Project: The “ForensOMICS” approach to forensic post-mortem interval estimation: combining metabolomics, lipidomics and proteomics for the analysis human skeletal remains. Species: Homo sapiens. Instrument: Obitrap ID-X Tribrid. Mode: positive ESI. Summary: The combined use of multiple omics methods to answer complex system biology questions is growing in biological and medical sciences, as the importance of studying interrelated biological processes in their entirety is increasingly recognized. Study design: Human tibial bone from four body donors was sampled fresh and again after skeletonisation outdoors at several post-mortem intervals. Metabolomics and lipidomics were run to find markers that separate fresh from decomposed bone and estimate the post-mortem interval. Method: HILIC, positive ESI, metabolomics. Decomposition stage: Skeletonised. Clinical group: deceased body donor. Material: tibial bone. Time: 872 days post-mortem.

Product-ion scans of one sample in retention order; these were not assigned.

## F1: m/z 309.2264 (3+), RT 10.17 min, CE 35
147.3451 69
147.3538 86
147.3633 97
147.3722 58
147.3811 63
173.4589 100
257.8749 84
314.1973 52
451.2223 51
597.8248 47

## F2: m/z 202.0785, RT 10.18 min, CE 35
55.0541 3
61.0781 4
64.9336 3
74.9391 3
86.0596 4
107.1010 3
139.1412 3
164.2009 3
202.0769 100

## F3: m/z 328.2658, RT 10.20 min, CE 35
75.0256 36
89.0592 49
93.0362 74
98.9836 100
114.1039 22
117.0725 42
276.1640 21
283.1743 27
304.2285 35
310.7052 22

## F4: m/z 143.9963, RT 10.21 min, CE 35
98.0958 100
123.0738 77

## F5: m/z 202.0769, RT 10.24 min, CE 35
80.9987 4
84.0391 3
95.0171 3
121.1131 3
202.0770 100

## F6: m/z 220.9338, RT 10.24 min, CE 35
57.4774 16
66.8746 15
67.2909 17
90.9762 100
149.9337 16
158.2427 17
173.4597 69
177.5413 19
193.6569 15
196.4089 17

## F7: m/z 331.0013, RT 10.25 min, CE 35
98.9837 100
131.9955 12
137.1269 13
208.1009 12
243.0711 12

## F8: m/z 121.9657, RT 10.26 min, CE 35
53.7096 72
66.3551 73
72.3139 82
93.0567 100

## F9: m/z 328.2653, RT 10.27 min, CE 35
75.0258 29
89.0594 30
93.0361 96
98.9837 100
117.0725 56
125.0003 20
136.0496 20
304.2286 28

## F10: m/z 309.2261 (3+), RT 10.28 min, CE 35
173.4568 100
208.1399 31
225.2012 32
238.0565 32
343.1036 31
434.8506 32
572.0193 35
848.5289 37
856.7212 40
874.5789 34

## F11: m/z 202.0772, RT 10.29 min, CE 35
72.9020 3
102.0908 5
105.1064 3
166.9861 3
192.7672 3
202.0769 100

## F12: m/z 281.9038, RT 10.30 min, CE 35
87.0714 36
90.9762 100
223.0847 42
232.1322 43
233.2197 41

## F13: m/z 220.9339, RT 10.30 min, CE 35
85.0515 36
90.9762 100
101.0581 32
127.1708 37

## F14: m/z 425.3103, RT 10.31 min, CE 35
73.0549 100
212.9057 83
220.9337 99
286.8224 79
298.9110 83
356.4198 81
398.7392 78

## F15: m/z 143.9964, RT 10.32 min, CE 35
58.0647 63
98.0959 100
102.8975 61
105.1340 50
116.9713 71

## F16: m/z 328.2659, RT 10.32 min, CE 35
60.8951 17
75.0256 39
89.0593 38
93.0362 87
98.9836 100
117.0726 32
145.1349 19
283.1742 25

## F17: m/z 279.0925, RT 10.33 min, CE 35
82.5969 15
82.6064 15
95.5813 16
105.5751 16
135.8769 16
135.8830 16
142.4519 20
173.4619 100
208.4506 17
213.7341 17

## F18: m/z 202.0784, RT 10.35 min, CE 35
72.0803 11
88.0281 3
114.0906 5
116.8932 4
139.8766 4
202.0768 100

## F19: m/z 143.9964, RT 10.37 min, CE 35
51.9527 53
64.0000 49
70.0647 58
85.0709 49
86.0962 100
98.0962 68
116.9712 68

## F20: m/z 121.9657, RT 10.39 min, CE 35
65.9174 41
81.8877 36
93.0568 100

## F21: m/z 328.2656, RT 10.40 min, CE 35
69.9939 20
75.0257 47
80.9649 22
89.0237 21
89.0592 23
93.0362 100
98.9836 85
117.0722 28
132.9286 20
184.0372 20

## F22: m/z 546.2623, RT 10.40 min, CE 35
78.0582 7
86.9435 8
447.1965 20
461.9593 8
475.1897 8
493.8119 9
546.2631 100

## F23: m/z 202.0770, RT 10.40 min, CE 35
55.0859 3
73.9782 4
171.9213 3
202.0768 100

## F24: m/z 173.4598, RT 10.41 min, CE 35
56.0237 96
58.8975 100
61.9222 87
70.0650 97
79.0180 96
94.9652 91

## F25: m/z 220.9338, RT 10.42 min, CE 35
71.0564 21
73.0121 27
90.9761 100
135.8862 21
157.8117 22
158.1651 26
196.0652 24
199.1167 23

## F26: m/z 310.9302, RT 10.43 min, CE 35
58.0574 66
63.0734 72
90.9760 100
213.8177 64
225.7771 71
264.7706 80
304.2755 94

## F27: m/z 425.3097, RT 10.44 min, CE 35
84.9910 88
90.9762 89
157.0141 74
220.9334 100
288.9195 99
295.1672 76

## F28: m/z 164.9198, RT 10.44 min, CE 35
50.6418 97
57.7189 85
62.9103 100
65.5989 90
69.8715 88
72.9258 98
87.1394 87
87.2794 88
145.0879 94
153.7839 89

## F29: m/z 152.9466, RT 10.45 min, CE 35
54.0828 61
67.9369 56
86.3148 50
87.1906 53
108.0437 67
147.3426 62
147.3528 100
147.3607 91
147.3703 67
147.3801 68

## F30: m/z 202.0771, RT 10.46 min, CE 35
55.0541 3
55.8977 3
72.9751 3
102.0146 4
172.7913 4
202.0768 100

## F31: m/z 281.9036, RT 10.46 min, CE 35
61.9209 61
73.0279 70
78.8810 55
90.9760 100
112.1476 58
120.0854 55

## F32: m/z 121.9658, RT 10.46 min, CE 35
81.0525 63
93.0078 59
93.0570 77
94.0646 100

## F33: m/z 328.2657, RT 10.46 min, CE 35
75.0256 58
89.0592 43
91.0711 24
93.0360 90
97.8900 25
98.9836 100
117.0724 54
304.2303 26
308.9487 28
318.6679 25

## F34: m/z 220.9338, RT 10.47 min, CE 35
70.0304 17
79.0117 17
90.9762 100
122.1649 18
126.0897 20

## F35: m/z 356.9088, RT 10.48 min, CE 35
61.0085 31
85.0267 32
90.9761 100
141.0210 43
220.9336 64
274.2320 35
288.9202 34

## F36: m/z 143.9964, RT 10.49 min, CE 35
52.9817 40
57.0083 44
98.0960 100
111.9217 48
116.9716 49

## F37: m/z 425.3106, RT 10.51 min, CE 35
146.8338 71
176.2234 74
220.9335 100
242.1300 64
270.2996 68
277.9311 83
317.9975 75

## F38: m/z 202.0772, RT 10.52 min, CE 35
88.0918 4
89.9594 3
121.9901 3
199.0458 3
202.0769 100

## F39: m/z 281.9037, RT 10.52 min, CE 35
90.9762 100
104.9841 57
129.1673 54
173.1957 59
277.2461 64

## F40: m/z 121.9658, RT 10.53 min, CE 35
64.9881 74
93.0569 100
108.9276 73
116.1165 76

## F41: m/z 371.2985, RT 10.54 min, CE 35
72.9412 82
78.9337 64
84.0242 74
101.0593 100
203.0882 70

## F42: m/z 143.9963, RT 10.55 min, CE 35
62.0055 46
98.0960 100
102.8679 54
116.9713 57

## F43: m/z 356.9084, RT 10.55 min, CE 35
90.9761 100
220.9336 52
252.1388 36
281.7295 38
288.9211 38
301.1197 29
323.3332 33

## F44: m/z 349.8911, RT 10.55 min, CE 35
89.0590 49
90.9761 100
97.0750 33
150.9268 32
156.9315 38
180.0614 35

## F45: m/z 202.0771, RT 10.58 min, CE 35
60.0777 3
61.8985 3
71.9785 3
79.9727 3
94.9176 3
139.1098 3
177.1214 3
188.1729 3
188.1914 3
202.0769 100

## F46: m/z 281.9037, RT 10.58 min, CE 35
67.0988 68
90.9762 100
265.2800 66
279.2917 58

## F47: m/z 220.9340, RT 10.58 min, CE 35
65.5689 18
85.8957 19
90.9762 87
95.5162 18
97.0945 17
173.2385 19
173.4573 100
173.4663 41
197.5918 17

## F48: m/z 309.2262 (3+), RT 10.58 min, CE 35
160.3485 18
173.4590 100
257.8753 26
291.7247 17
291.7591 18
293.4891 19
537.9790 21
542.9287 19
620.7558 19
686.6615 20

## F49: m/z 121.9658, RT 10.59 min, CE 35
80.0494 70
89.9800 69
93.0568 100
98.0567 55

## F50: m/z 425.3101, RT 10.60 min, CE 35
90.9761 100
209.9082 69
266.7004 73
344.9622 68
405.7871 60

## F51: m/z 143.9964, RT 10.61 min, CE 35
81.0834 53
92.0811 50
98.0961 86
116.9714 100
121.8630 55
122.8526 56
129.0381 50

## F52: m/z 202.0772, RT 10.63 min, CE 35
67.9707 3
101.8922 3
164.8546 4
202.0769 100

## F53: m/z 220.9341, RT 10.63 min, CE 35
68.0788 26
69.9115 26
71.9909 28
90.9762 100
97.9117 30
157.1694 30

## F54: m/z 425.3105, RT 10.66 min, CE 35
90.9761 100
95.9180 56
101.0564 52
240.1546 60

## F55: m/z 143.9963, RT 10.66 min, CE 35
70.9575 41
98.0960 100
120.9642 50

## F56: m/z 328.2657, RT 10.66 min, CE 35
75.0256 43
89.0592 34
93.0361 100
98.9838 95
103.9935 24
117.0726 47
139.9753 23
190.7885 23
283.1739 33

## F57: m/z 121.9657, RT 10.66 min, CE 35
51.9492 93
59.4988 90
61.8770 100
77.4546 86
80.0485 79

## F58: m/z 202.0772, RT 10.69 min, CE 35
56.0879 3
57.9493 3
67.0507 3
77.0739 3
102.0907 3
141.9311 3
148.0455 3
187.8584 3
202.0768 100

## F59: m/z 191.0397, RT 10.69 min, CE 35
51.8006 17
52.1369 17
55.2183 18
58.0648 35
76.3193 17
78.0120 17
84.7415 18
122.6674 20
173.4609 100
191.0393 49

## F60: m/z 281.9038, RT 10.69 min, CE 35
56.0716 74
83.9197 75
90.9760 100
182.0984 75
182.2065 70
210.1481 85
212.7775 77
